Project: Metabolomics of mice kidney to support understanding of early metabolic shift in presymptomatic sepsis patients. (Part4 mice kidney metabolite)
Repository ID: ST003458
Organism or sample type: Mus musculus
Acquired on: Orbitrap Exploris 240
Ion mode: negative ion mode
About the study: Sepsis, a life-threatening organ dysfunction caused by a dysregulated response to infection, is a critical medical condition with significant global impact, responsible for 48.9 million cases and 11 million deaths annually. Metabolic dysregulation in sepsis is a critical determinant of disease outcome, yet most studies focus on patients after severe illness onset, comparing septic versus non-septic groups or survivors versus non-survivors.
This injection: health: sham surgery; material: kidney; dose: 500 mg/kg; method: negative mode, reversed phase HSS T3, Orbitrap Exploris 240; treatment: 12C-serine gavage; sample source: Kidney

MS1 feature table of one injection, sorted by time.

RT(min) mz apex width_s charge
7.10 230.986 8.4e4 3 -
7.10 584.291 7.6e4 3 -
7.10 754.410 6.9e4 4 2
7.10 516.305 6.8e4 4 -
7.10 656.399 6.1e4 3 -
7.10 440.183 5.6e4 3 -
7.10 415.235 5.3e4 3 -
7.10 417.214 5.3e4 4 -
7.11 825.419 4.1e5 3 2
7.11 144.045 3.6e5 3 1
7.11 561.255 3.2e5 3 1
7.11 493.267 2.6e5 3 1
7.11 483.238 2.3e5 3 1
7.11 447.261 1.7e5 3 1
7.11 378.203 1.5e5 3 -
7.11 510.257 1.3e5 3 -
7.11 357.259 5.7e4 7 -
7.11 257.103 5.5e4 2 -
7.11 506.245 5.5e4 3 -
7.12 261.134 3.7e5 3 1
7.12 227.092 3.3e5 3 1
7.12 102.934 4.7e4 7 -
7.13 621.326 1.1e5 3 -
7.13 578.279 9.3e4 3 1
7.13 696.892 9.0e4 3 -
7.13 656.295 8.7e4 3 -
7.13 588.307 7.6e4 3 -
7.13 605.299 6.1e4 3 -
7.13 547.288 4.9e4 3 -
7.14 619.296 2.7e5 3 1
7.14 541.282 2.6e5 3 1
7.14 505.303 2.3e5 3 -
7.14 568.299 1.5e5 3 -
7.14 551.309 1.4e5 3 1
7.14 843.902 1.1e5 3 2
7.14 753.913 8.6e4 3 -
7.14 303.138 7.6e4 3 -
7.14 200.129 4.7e4 3 -
7.15 443.288 1.2e5 3 1
7.15 179.035 7.4e4 3 -
7.15 350.981 6.9e4 3 -
7.15 253.145 4.9e4 3 -
7.15 352.978 4.7e4 3 -
7.16 372.214 3.6e5 3 1
7.16 243.124 7.3e4 5 -
7.17 356.255 3.3e5 8 -
7.17 498.330 2.6e5 3 1
7.17 473.298 9.1e4 5 -
7.17 470.249 8.2e4 7 -
7.17 486.207 8.0e4 3 -
7.17 343.140 6.1e4 2 -
7.17 193.051 5.1e4 3 -
7.18 832.427 1.4e5 3 2
7.18 490.217 1.3e5 3 -
7.18 800.435 9.1e4 3 -
7.18 415.256 8.7e4 3 -
7.18 151.113 8.2e4 3 -
7.18 529.249 6.6e4 3 -
7.18 116.035 5.4e4 3 -
7.18 219.066 5.4e4 3 -
7.18 427.293 5.3e4 5 -
7.20 195.103 8.5e4 3 -
7.20 342.240 8.4e4 3 -
7.20 388.245 8.4e4 3 -
7.20 415.236 6.6e4 3 -
7.20 398.191 5.0e4 3 -
7.21 822.473 7.3e4 3 1
7.21 527.270 6.8e4 3 -
7.21 721.357 5.4e4 3 -
7.22 335.111 1.3e5 3 -
7.22 413.277 5.1e4 5 -
7.23 895.979 1.3e5 3 2
7.23 635.341 1.3e5 3 -
7.23 918.981 1.1e5 3 2
7.23 671.319 8.0e4 3 1
7.24 211.098 3.8e5 4 1
7.24 406.198 2.9e5 3 1
7.24 167.108 1.1e5 3 -
7.24 507.283 9.8e4 3 1
7.24 575.270 8.6e4 3 -
7.24 524.272 5.3e4 3 -
7.24 461.277 5.2e4 3 -
7.24 497.254 5.2e4 3 -
7.25 185.082 2.1e5 3 1
7.25 684.395 1.2e5 3 -
7.25 183.005 1.1e5 3 -
7.25 674.365 6.8e4 3 -
7.25 910.526 5.4e4 3 -
7.25 360.239 5.3e4 3 -
7.26 390.240 2.9e5 4 1
7.26 249.032 1.2e5 3 -
7.26 243.124 1.0e5 4 -
7.26 935.487 5.4e4 3 -
7.26 477.273 4.8e4 3 -
7.27 611.414 2.7e5 3 1
7.27 309.963 1.8e5 4 1
7.27 299.934 7.9e4 3 -
7.27 925.989 7.0e4 3 2
7.27 189.113 5.0e4 6 -
7.28 287.023 9.4e4 3 -
7.28 332.020 9.1e4 3 -
7.28 459.283 8.2e4 3 -
7.28 299.096 6.7e4 3 -
7.28 449.254 5.2e4 3 -
7.30 125.097 2.1e5 4 -
7.30 241.039 1.6e5 3 -
7.30 209.079 1.0e5 3 -
7.30 339.956 7.7e4 3 -
7.30 844.384 7.1e4 3 -
7.30 224.027 4.9e4 3 -
7.31 186.114 2.1e5 4 1
7.31 510.330 1.6e5 3 -
7.32 255.070 6.0e4 3 -
7.33 503.251 4.2e5 3 1
7.33 487.314 1.4e5 3 -
7.33 555.301 1.1e5 3 -
7.33 441.308 1.1e5 3 -
7.33 477.286 1.0e5 3 -
7.33 348.051 9.2e4 3 -
7.33 504.304 6.4e4 3 -
7.33 525.272 6.1e4 3 -
7.34 402.261 7.1e4 5 -
7.34 356.255 6.5e4 4 -
7.34 271.166 6.1e4 3 -
7.35 734.410 1.5e5 3 -
7.35 717.394 1.3e5 3 1
7.35 145.087 8.2e4 3 -
7.35 759.877 5.7e4 3 2
7.36 214.145 2.2e5 3 1
7.36 303.145 7.5e4 3 -
7.39 357.196 8.5e4 3 -
7.40 236.096 3.0e5 3 -
7.40 255.062 1.0e5 3 -
7.40 199.098 9.2e4 4 -
7.40 371.255 8.8e4 3 -
7.41 671.435 3.8e5 3 1
7.41 223.028 3.5e5 3 -
7.41 739.422 2.5e5 3 1
7.41 661.406 2.4e5 3 1
7.41 688.426 1.7e5 2 1
7.41 241.073 1.6e5 3 -
7.41 684.413 1.2e5 3 -
7.41 241.039 8.6e4 3 -
7.41 385.961 6.6e4 3 -
7.41 224.027 5.5e4 3 -
7.42 287.198 3.3e5 3 1
7.42 185.082 1.3e5 3 -
7.43 554.393 1.0e5 2 -
7.44 210.077 6.8e4 3 -
7.45 243.171 4.9e4 3 -
7.46 299.027 1.5e5 3 1
7.46 416.277 5.2e4 4 -
7.48 386.230 9.4e4 3 1
7.50 165.979 2.2e5 3 -
7.50 159.103 6.8e4 3 -
7.52 168.103 5.8e4 3 -
7.53 435.958 8.2e4 3 -
7.54 467.182 1.2e5 3 -
7.54 185.118 1.1e5 3 -
7.54 269.085 6.6e4 3 -
7.54 463.170 5.0e4 3 -
7.55 518.179 2.3e5 3 -
7.55 440.163 8.9e4 3 -
7.55 188.952 8.5e4 3 -
7.55 144.962 6.5e4 3 -
7.55 294.066 5.9e4 3 -
7.55 190.949 5.5e4 3 -
7.56 228.161 3.0e5 3 1
7.58 250.976 1.9e5 3 -
7.58 417.213 1.4e5 4 1
7.58 134.987 9.8e4 3 -
7.60 345.155 1.5e5 3 -
7.60 152.035 9.1e4 3 -
7.60 287.150 7.9e4 3 -
7.63 251.096 5.8e4 3 -
7.64 221.082 1.2e5 3 -
7.67 325.166 5.8e4 5 -
7.68 431.229 3.0e5 4 1
7.68 413.192 4.9e4 5 -
7.70 329.085 1.4e5 3 -
7.72 283.101 7.3e4 3 -
7.72 415.233 6.5e4 3 -
7.73 199.134 2.1e5 3 -
7.73 387.099 1.8e5 3 -
7.73 173.118 1.4e5 3 -
7.73 371.104 9.8e4 3 -
7.73 310.164 5.5e4 2 -
7.73 433.104 5.1e4 3 -
7.74 298.047 1.8e5 3 -
7.74 281.027 1.8e5 3 -
7.74 315.058 9.2e4 3 -
7.74 299.043 8.5e4 3 -
7.74 227.129 6.3e4 7 -
7.74 223.028 6.3e4 4 -
7.74 301.166 5.3e4 3 -
7.74 429.051 4.7e4 4 -
7.75 133.907 4.8e4 8 -
7.76 421.227 8.3e4 34 1
7.76 211.134 5.5e4 5 -
7.76 329.233 5.1e4 6 -
7.77 223.902 5.0e4 7 -
7.78 253.145 1.3e5 3 -
7.78 209.155 4.8e4 3 -
7.79 459.980 1.2e5 3 -
7.79 622.707 5.3e4 64 -
7.81 193.087 1.1e5 2 -
7.82 219.952 1.4e5 15 -
7.82 521.774 1.3e5 72 -
7.82 443.831 1.2e5 71 -
7.82 133.906 9.5e4 3 -
7.82 207.967 6.2e4 3 -
7.83 396.960 3.5e5 3 -
7.83 381.987 3.0e5 3 -
7.83 233.931 2.3e5 5 -
7.83 451.970 1.7e5 3 -
7.83 370.003 1.4e5 2 -
7.83 321.982 9.4e4 3 -
7.83 488.828 9.1e4 61 -
7.83 375.843 6.3e4 64 -
7.83 446.161 6.2e4 11 -
7.83 309.172 4.9e4 3 -
7.84 363.925 7.9e4 3 -
7.84 371.958 7.6e4 3 -
7.84 239.060 6.8e4 3 -
7.86 229.145 1.3e5 3 -
7.86 198.932 5.1e4 74 -
7.87 533.774 8.7e4 43 -
7.87 315.229 7.4e4 3 -
7.89 676.796 6.8e4 64 -
7.89 486.786 4.9e4 72 -
7.90 315.181 1.0e5 2 -
7.91 488.238 4.1e5 3 1
7.91 420.250 1.6e5 3 -
7.91 223.901 8.7e4 15 -
7.91 437.240 8.0e4 3 -
7.93 284.878 6.2e4 36 -
7.93 294.954 5.3e4 70 -
7.94 462.877 1.1e5 86 -
7.94 542.822 8.5e4 76 -
7.95 608.809 1.0e5 70 -
7.96 316.948 1.2e5 76 -
7.96 188.933 9.0e4 75 -
7.96 362.941 5.6e4 28 -
7.97 428.069 2.4e5 3 -
7.97 407.169 1.4e5 3 -
7.97 223.134 1.0e5 3 -
7.97 239.067 1.0e5 5 -
7.97 207.931 6.7e4 9 -
7.97 236.105 5.9e4 3 -
7.98 438.098 2.2e5 3 -
7.98 418.041 8.6e4 3 -
7.98 163.978 6.7e4 3 -
7.98 237.931 5.7e4 13 -
7.98 176.949 5.1e4 15 -
7.98 500.784 4.7e4 15 -
7.98 263.866 4.7e4 8 -
7.99 571.322 5.7e4 3 -
7.99 180.067 5.1e4 3 -
8.00 435.206 9.9e4 3 -
8.00 384.861 7.6e4 77 -
8.01 478.777 4.9e4 72 -
8.03 239.129 2.7e5 3 -
8.03 385.163 8.3e4 3 -
8.03 195.139 8.0e4 3 -
8.03 83.931 7.5e4 10 -
8.03 147.947 6.2e4 30 -
8.03 136.892 5.8e4 13 -
8.04 331.249 2.4e5 3 -
8.04 473.996 8.9e4 8 1
8.04 792.689 8.7e4 66 -
8.04 121.905 8.4e4 49 -
8.05 194.082 9.2e4 3 -
8.05 484.789 8.4e4 70 -
8.05 453.787 7.8e4 30 -
8.05 373.953 5.2e4 3 -
8.06 429.988 1.7e5 3 -
8.06 243.160 1.6e5 3 -
8.06 419.959 1.1e5 3 -
8.06 473.836 7.0e4 40 -
8.06 688.752 5.7e4 62 -
8.08 618.763 1.7e5 71 -
8.08 474.834 1.2e5 77 -
8.08 223.902 7.9e4 11 -
8.09 435.206 8.3e4 3 -
8.10 601.323 1.1e5 3 -
8.10 487.994 5.2e4 3 -
8.11 390.044 2.8e5 3 -
8.11 380.015 2.4e5 3 -
8.11 334.010 1.6e5 3 -
8.11 344.038 1.3e5 3 -
8.11 362.049 9.8e4 3 -
8.11 382.012 9.5e4 2 -
8.11 470.838 7.9e4 19 -
8.12 227.165 1.0e5 3 -
8.12 534.781 5.2e4 52 -
8.13 530.867 6.8e4 44 -
8.14 411.305 1.7e5 3 -
8.14 457.311 1.1e5 3 -
8.14 239.903 8.0e4 63 -
8.14 589.762 6.5e4 61 -
8.16 209.923 6.3e4 18 -
8.16 598.854 5.4e4 40 -
8.16 292.869 4.8e4 28 -
8.17 482.790 1.2e5 68 -
8.17 191.932 5.2e4 19 -
8.18 252.916 3.6e5 4 -
8.18 289.934 3.6e5 56 -
8.18 420.841 2.6e5 13 -
8.18 143.936 2.6e5 5 -
8.18 238.937 2.2e5 4 -
8.18 123.902 2.1e5 61 -
8.18 131.952 1.6e5 5 -
8.18 656.715 1.5e5 5 -
8.18 338.874 1.3e5 3 -
8.18 219.951 1.2e5 7 -
8.18 146.931 1.1e5 4 -
8.18 515.823 9.0e4 3 -
8.18 498.784 8.8e4 4 -
8.18 175.962 7.6e4 13 -
8.18 88.933 6.6e4 31 -
8.18 106.944 6.3e4 11 -
8.18 132.923 6.0e4 6 -
8.18 103.920 5.6e4 42 -
8.19 101.941 4.0e5 55 1
8.19 99.926 1.6e5 51 -
8.19 303.913 1.6e5 56 -
8.19 91.912 1.3e5 59 -
8.19 242.887 9.1e4 8 -
8.19 122.894 8.9e4 50 -
8.19 201.867 5.9e4 16 -
8.19 176.875 5.5e4 17 -
8.19 511.792 5.1e4 60 -
8.20 85.947 3.8e5 67 -
8.20 223.901 1.0e5 13 -
8.20 102.932 8.4e4 4 -
8.20 127.942 6.9e4 13 -
8.20 601.762 6.0e4 56 -
8.20 548.798 5.3e4 44 -
8.21 304.908 9.9e4 17 -
8.21 686.752 7.5e4 35 -
8.21 310.857 5.2e4 53 -
8.22 411.881 6.0e4 62 -
8.23 670.779 6.0e4 54 -
8.24 194.082 2.9e5 3 -
8.24 220.896 6.1e4 46 -
8.24 471.837 5.8e4 45 -
8.24 660.824 4.8e4 55 -
8.25 129.976 9.1e4 80 -
8.27 142.914 3.9e5 51 -
8.27 186.904 2.0e5 50 -
8.27 130.937 1.3e5 59 -
8.27 200.859 1.1e5 3 -
8.27 465.787 6.5e4 24 -
8.27 184.856 6.3e4 47 -
8.27 406.847 6.1e4 71 -
8.27 397.138 6.0e4 7 -
8.28 119.908 3.1e5 62 -
8.28 470.979 2.2e5 3 1
8.28 163.897 1.4e5 49 -
8.28 525.988 1.2e5 2 -
8.28 241.914 1.2e5 15 -
8.28 145.924 9.3e4 39 -
8.28 328.904 8.7e4 76 -
8.28 444.022 7.6e4 3 -
8.28 174.926 6.1e4 42 -
8.28 260.917 5.1e4 74 -
8.28 283.856 4.8e4 41 -
8.29 456.006 1.4e5 3 -
8.29 466.816 7.0e4 41 -
8.30 610.810 5.1e4 57 -
8.31 307.856 2.5e5 70 -
8.31 540.821 1.9e5 70 -
8.31 223.901 1.1e5 16 -
8.31 219.951 8.1e4 11 -
8.31 125.899 7.5e4 52 -
8.31 515.823 5.6e4 5 -
8.31 165.933 5.0e4 37 -
8.32 150.877 1.3e5 47 -
8.32 586.818 5.0e4 55 -
8.33 180.973 3.7e5 69 -
8.33 203.906 2.5e5 61 -
8.33 508.875 5.6e4 61 -
8.33 393.894 5.1e4 14 -
8.34 93.909 6.4e4 13 -
8.34 205.014 5.8e4 34 -
8.34 136.902 5.6e4 46 -
8.34 151.884 4.9e4 43 -
8.34 324.881 4.8e4 61 -
8.34 526.850 4.7e4 59 -
8.35 219.863 1.4e5 55 -
8.35 271.929 7.3e4 57 -
8.35 207.976 5.4e4 52 -
8.36 258.916 3.4e5 84 -
8.36 326.830 2.5e5 66 -
8.36 160.842 1.4e5 45 -
8.36 340.854 1.0e5 72 -
8.36 396.891 9.3e4 78 -
8.36 462.805 8.2e4 64 -
8.36 622.761 5.3e4 34 -
8.39 334.864 1.3e5 46 -
